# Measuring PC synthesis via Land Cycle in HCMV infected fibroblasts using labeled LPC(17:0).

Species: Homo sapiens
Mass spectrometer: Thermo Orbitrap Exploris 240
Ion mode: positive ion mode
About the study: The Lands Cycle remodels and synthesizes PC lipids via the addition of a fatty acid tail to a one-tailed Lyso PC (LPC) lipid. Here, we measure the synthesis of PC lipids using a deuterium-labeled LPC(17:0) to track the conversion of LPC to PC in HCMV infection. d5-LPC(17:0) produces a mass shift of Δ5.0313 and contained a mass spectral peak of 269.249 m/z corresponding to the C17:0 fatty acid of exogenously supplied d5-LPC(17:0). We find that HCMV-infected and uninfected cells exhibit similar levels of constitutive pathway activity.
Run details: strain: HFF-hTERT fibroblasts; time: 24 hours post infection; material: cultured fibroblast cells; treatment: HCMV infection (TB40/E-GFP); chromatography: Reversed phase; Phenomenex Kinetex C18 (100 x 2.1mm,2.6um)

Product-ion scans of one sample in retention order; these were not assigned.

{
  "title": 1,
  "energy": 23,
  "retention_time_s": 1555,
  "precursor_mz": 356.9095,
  "msms": [[123.871,654],[124.059,776],[202.066,999],[227.010,663],[287.008,727],[328.948,602]]
}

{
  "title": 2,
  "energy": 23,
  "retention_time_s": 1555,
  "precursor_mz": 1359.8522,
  "msms": [[174.920,840],[210.087,918],[715.258,989],[797.643,999],[893.059,919]]
}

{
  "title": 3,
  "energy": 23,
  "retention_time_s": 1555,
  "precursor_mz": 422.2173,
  "msms": [[133.896,916],[226.991,967],[304.943,934],[383.948,999],[395.824,988]]
}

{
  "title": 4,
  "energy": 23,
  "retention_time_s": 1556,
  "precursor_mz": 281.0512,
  "msms": [[57.052,536],[210.776,497],[217.902,438],[281.051,999]]
}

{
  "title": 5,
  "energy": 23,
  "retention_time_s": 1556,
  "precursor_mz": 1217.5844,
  "msms": [[206.499,837],[339.242,911],[915.940,999]]
}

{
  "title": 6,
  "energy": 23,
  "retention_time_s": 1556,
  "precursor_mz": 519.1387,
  "msms": [[113.940,908],[283.260,826],[299.062,999],[306.831,864],[376.074,840]]
}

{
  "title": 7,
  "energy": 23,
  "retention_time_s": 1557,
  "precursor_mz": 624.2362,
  "msms": [[69.689,940],[71.373,841],[82.446,999],[103.429,844],[121.471,854],[137.356,888],[198.855,901],[221.854,843],[242.489,853],[429.879,944]]
}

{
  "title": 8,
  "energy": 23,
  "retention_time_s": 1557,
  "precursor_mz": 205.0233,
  "msms": [[88.978,142],[106.033,100],[133.157,87],[138.089,88],[172.806,108],[184.026,87],[205.023,999]]
}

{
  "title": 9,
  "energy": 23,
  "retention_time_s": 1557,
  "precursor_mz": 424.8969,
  "msms": [[58.997,587],[65.964,692],[97.100,528],[202.066,999]]
}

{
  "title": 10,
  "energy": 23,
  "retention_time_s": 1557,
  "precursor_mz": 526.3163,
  "msms": [[194.772,771],[271.249,754],[385.937,906],[398.323,908],[426.156,819],[473.160,999]]
}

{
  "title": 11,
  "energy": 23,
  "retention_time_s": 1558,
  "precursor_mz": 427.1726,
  "msms": [[51.050,186],[61.031,185],[125.049,179],[202.066,339],[427.174,999]]
}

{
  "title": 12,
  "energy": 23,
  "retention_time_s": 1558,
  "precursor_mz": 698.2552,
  "msms": [[78.999,428],[153.197,385],[239.095,618],[295.103,999],[299.062,530],[369.123,535],[376.927,390],[505.433,395],[608.580,423]]
}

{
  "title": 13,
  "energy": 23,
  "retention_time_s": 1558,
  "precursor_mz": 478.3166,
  "msms": [[104.868,912],[129.889,937],[151.136,838],[183.204,994],[300.235,999]]
}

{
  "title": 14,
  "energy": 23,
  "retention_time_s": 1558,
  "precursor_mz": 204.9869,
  "msms": [[57.014,113],[88.891,89],[88.978,179],[204.987,999]]
}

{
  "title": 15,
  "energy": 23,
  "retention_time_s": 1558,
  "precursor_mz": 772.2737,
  "msms": [[105.946,924],[354.291,778],[471.140,999],[563.988,731],[712.776,775]]
}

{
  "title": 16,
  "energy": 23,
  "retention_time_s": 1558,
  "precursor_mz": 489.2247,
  "msms": [[96.079,74],[110.976,77],[140.128,79],[141.005,76],[168.791,74],[182.966,65],[186.200,75],[428.414,80],[489.225,999]]
}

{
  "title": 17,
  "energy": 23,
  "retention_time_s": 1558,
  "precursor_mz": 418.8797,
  "msms": [[82.038,780],[151.188,802],[178.082,939],[199.957,846],[231.898,890],[253.260,999],[301.705,821]]
}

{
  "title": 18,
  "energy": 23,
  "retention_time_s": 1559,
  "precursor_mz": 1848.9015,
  "msms": [[167.913,883],[175.118,799],[247.372,750],[254.735,787],[299.127,909],[302.429,819],[345.592,846],[365.861,787],[387.232,856],[411.234,803],[603.277,896],[651.888,888],[835.572,791],[907.918,872],[982.883,813],[1293.891,918],[1324.608,957],[1385.091,869],[1416.205,999],[1566.674,894]]
}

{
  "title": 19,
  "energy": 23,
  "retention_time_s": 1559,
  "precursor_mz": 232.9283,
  "msms": [[61.047,782],[62.039,762],[73.102,703],[88.978,999],[94.073,745],[109.135,704],[115.123,687],[123.915,694],[156.204,781],[166.188,808],[183.158,712],[192.996,730]]
}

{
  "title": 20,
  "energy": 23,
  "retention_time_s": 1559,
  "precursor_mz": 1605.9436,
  "msms": [[173.297,565],[202.089,999],[203.203,509],[256.223,546],[277.132,586],[294.141,542],[372.318,618],[390.287,485]]
}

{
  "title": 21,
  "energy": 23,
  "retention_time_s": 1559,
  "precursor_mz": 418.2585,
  "msms": [[55.050,999],[78.029,822],[191.922,896],[227.033,985],[256.788,903],[257.279,912],[325.990,985]]
}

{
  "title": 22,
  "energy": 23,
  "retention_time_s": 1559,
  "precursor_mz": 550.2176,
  "msms": [[64.978,521],[202.066,999],[368.360,557],[457.676,524],[499.376,569]]
}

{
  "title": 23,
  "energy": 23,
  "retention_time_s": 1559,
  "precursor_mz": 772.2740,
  "msms": [[141.814,931],[212.205,828],[315.319,825],[324.836,943],[376.345,922],[473.452,999],[573.521,944]]
}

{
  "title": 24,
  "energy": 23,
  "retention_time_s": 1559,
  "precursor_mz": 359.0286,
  "msms": [[73.950,803],[191.149,692],[273.279,999],[315.234,915]]
}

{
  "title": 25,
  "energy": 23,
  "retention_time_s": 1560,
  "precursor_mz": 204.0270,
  "msms": [[51.719,168],[52.212,156],[76.308,155],[92.698,139],[113.720,150],[115.514,185],[119.253,159],[120.995,174],[204.027,999]]
}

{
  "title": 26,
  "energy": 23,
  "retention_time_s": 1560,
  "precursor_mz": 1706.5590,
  "msms": [[197.029,761],[203.644,999],[206.027,901],[329.821,818],[389.413,761],[474.752,878],[495.115,821],[644.174,763]]
}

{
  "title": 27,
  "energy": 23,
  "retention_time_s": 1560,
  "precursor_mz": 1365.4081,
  "msms": [[150.857,677],[231.224,765],[361.378,999],[534.088,718],[613.587,722],[1139.262,918]]
}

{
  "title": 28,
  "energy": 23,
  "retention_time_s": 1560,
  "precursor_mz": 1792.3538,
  "msms": [[315.895,896],[441.709,895],[455.806,929],[492.637,822],[584.865,879],[660.445,958],[840.707,991],[1048.755,999],[1166.715,837],[1487.664,921],[1600.568,847]]
}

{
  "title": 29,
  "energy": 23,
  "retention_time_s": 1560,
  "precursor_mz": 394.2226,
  "msms": [[146.963,806],[191.894,769],[280.158,999],[337.695,828]]
}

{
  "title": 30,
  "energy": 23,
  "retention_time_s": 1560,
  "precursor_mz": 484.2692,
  "msms": [[82.918,309],[83.108,354],[116.995,323],[177.076,335],[304.077,359],[358.911,427],[409.841,316],[484.274,999]]
}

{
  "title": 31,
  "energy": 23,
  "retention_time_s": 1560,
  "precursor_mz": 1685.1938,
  "msms": [[161.978,999],[173.461,775],[192.138,741],[226.105,842],[263.765,807],[292.594,700],[527.030,878],[658.261,803],[689.441,829],[1059.706,818],[1143.456,843],[1205.361,851],[1249.966,928],[1474.701,900]]
}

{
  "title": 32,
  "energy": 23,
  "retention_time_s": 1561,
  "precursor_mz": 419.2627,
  "msms": [[53.960,799],[62.024,796],[88.978,999],[92.064,689],[111.853,739],[117.891,701],[348.698,928]]
}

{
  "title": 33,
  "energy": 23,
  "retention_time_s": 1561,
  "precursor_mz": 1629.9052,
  "msms": [[153.186,780],[161.462,899],[266.646,906],[270.707,758],[271.469,999],[284.806,721],[356.221,804],[459.995,810],[702.635,751],[723.147,782],[1410.924,779],[1453.361,821],[1471.167,835]]
}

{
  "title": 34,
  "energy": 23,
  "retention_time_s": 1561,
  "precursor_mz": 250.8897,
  "msms": [[68.929,433],[123.958,430],[135.081,999],[152.847,417],[194.149,427]]
}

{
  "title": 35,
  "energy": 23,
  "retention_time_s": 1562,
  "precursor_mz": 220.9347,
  "msms": [[63.953,158],[88.978,205],[90.977,999]]
}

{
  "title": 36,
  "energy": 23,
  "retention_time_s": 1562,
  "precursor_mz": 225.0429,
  "msms": [[106.961,180],[173.196,219],[223.226,206],[225.043,999]]
}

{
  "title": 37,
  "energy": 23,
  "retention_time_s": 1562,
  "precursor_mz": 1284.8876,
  "msms": [[145.837,867],[188.033,745],[254.131,729],[480.457,870],[562.760,745],[675.187,780],[986.651,782],[1020.160,926],[1034.848,893],[1125.544,999]]
}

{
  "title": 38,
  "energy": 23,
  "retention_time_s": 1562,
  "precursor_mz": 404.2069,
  "msms": [[59.070,796],[116.966,806],[323.171,999],[356.762,823],[373.669,916],[400.475,994]]
}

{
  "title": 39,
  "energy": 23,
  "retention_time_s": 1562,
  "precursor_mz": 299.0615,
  "msms": [[71.882,574],[133.058,664],[173.063,652],[299.062,999]]
}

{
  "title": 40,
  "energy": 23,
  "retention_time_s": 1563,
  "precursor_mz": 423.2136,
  "msms": [[63.076,93],[141.161,82],[167.191,86],[184.787,82],[218.974,82],[221.026,86],[264.932,83],[315.688,81],[324.034,83],[378.793,77],[423.214,999]]
}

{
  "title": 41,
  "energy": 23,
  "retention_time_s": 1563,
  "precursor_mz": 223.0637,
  "msms": [[55.918,116],[59.082,136],[173.011,118],[223.064,999]]
}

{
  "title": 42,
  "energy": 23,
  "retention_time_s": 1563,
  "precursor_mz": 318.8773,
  "msms": [[88.978,999],[108.037,765],[163.163,770],[165.026,711],[221.874,779],[250.890,864],[278.136,771],[297.977,704]]
}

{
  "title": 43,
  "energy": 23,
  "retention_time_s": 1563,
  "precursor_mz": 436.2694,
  "msms": [[72.915,700],[73.010,801],[88.978,725],[98.955,738],[98.960,711],[100.059,813],[165.975,816],[225.835,744],[348.677,999],[399.285,770]]
}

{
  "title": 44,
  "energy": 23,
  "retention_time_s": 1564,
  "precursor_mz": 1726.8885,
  "msms": [[181.885,784],[339.543,741],[436.078,745],[993.003,842],[1295.168,999]]
}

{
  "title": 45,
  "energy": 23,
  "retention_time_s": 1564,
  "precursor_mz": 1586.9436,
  "msms": [[156.066,813],[158.995,895],[161.771,962],[411.590,902],[531.927,985],[576.910,999],[791.735,992],[1006.422,948],[1211.283,931]]
}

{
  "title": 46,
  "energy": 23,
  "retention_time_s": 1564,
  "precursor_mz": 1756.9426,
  "msms": [[153.114,612],[202.066,999],[241.925,640],[304.285,589],[392.279,622],[437.090,538],[514.501,613],[533.969,523],[1357.567,544]]
}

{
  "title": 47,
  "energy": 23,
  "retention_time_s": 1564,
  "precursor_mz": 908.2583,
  "msms": [[135.001,841],[138.949,844],[273.083,999],[277.815,973],[402.935,872],[492.867,827],[504.187,926],[507.321,838]]
}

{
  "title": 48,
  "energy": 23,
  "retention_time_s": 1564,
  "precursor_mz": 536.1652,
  "msms": [[145.890,222],[200.061,222],[202.066,407],[246.215,217],[281.052,455],[282.885,246],[299.062,999],[415.037,594],[503.109,437]]
}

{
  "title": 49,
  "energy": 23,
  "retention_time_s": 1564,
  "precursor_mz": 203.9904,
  "msms": [[58.069,122],[79.063,135],[88.978,152],[154.982,122],[178.198,115],[203.991,999]]
}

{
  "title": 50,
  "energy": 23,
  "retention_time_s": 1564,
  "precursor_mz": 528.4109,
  "msms": [[59.435,825],[66.717,790],[95.186,770],[104.144,875],[116.914,753],[170.345,806],[233.185,770],[277.640,999]]
}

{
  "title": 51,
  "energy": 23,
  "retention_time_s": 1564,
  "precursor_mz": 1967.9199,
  "msms": [[187.329,848],[197.600,761],[205.334,768],[264.518,744],[353.215,999],[398.003,930],[612.918,931],[694.805,813],[697.994,903],[1096.945,808],[1308.342,830]]
}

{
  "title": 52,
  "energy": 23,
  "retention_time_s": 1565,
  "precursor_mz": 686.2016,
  "msms": [[90.117,178],[153.852,206],[283.020,179],[285.170,200],[356.071,340],[357.069,274],[358.069,278],[360.029,193],[430.089,565],[431.088,579],[432.086,999]]
}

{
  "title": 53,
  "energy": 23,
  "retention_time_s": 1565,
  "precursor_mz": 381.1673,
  "msms": [[107.860,56],[108.921,55],[131.139,72],[201.243,76],[211.030,59],[259.827,64],[312.861,83],[313.810,73],[337.326,57],[364.960,70],[381.167,999]]
}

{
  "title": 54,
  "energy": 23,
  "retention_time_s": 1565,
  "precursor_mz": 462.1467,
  "msms": [[58.109,913],[61.442,846],[69.783,882],[70.107,969],[101.069,904],[101.982,999],[130.447,869],[144.469,989],[174.621,858]]
}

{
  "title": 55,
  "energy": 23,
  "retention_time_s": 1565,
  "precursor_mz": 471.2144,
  "msms": [[83.978,199],[95.043,190],[99.942,182],[471.216,999]]
}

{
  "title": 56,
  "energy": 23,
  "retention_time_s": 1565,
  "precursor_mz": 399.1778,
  "msms": [[58.987,24],[70.622,22],[78.706,23],[81.550,23],[82.432,23],[90.704,24],[108.564,22],[287.190,24],[399.178,999]]
}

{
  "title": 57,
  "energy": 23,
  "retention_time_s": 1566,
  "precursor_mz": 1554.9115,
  "msms": [[158.187,767],[170.872,793],[198.084,906],[231.715,999],[570.386,803],[635.578,922],[1000.034,875],[1269.272,908]]
}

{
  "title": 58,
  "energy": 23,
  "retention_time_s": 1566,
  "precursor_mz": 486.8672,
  "msms": [[55.990,659],[72.950,794],[76.063,742],[109.088,859],[126.168,749],[182.218,760],[436.973,999]]
}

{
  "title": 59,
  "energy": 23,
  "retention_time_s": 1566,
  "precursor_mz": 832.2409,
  "msms": [[99.001,69],[116.023,73],[141.055,68],[176.894,76],[195.866,70],[221.084,112],[239.095,208],[281.050,128],[286.266,78],[299.062,283],[317.026,64],[355.070,999],[356.855,71],[359.028,125],[415.036,96],[429.088,160],[613.350,68],[642.384,64]]
}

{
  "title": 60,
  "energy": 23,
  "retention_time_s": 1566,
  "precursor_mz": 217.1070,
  "msms": [[123.962,208],[217.106,999]]
}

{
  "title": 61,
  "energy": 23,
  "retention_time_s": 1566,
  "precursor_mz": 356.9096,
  "msms": [[147.849,803],[287.009,999]]
}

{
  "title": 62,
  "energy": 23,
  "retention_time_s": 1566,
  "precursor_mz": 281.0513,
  "msms": [[52.413,722],[58.480,715],[59.832,873],[68.671,799],[79.799,839],[80.003,758],[87.272,765],[87.380,732],[99.198,748],[112.486,816],[115.435,901],[118.983,888],[281.051,999]]
}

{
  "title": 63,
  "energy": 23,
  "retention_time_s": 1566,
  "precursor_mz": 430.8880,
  "msms": [[57.586,528],[59.580,555],[67.831,579],[78.384,551],[78.707,524],[131.993,561],[136.617,605],[139.534,623],[152.568,557],[268.531,579],[302.401,579],[360.028,906],[361.027,999]]
}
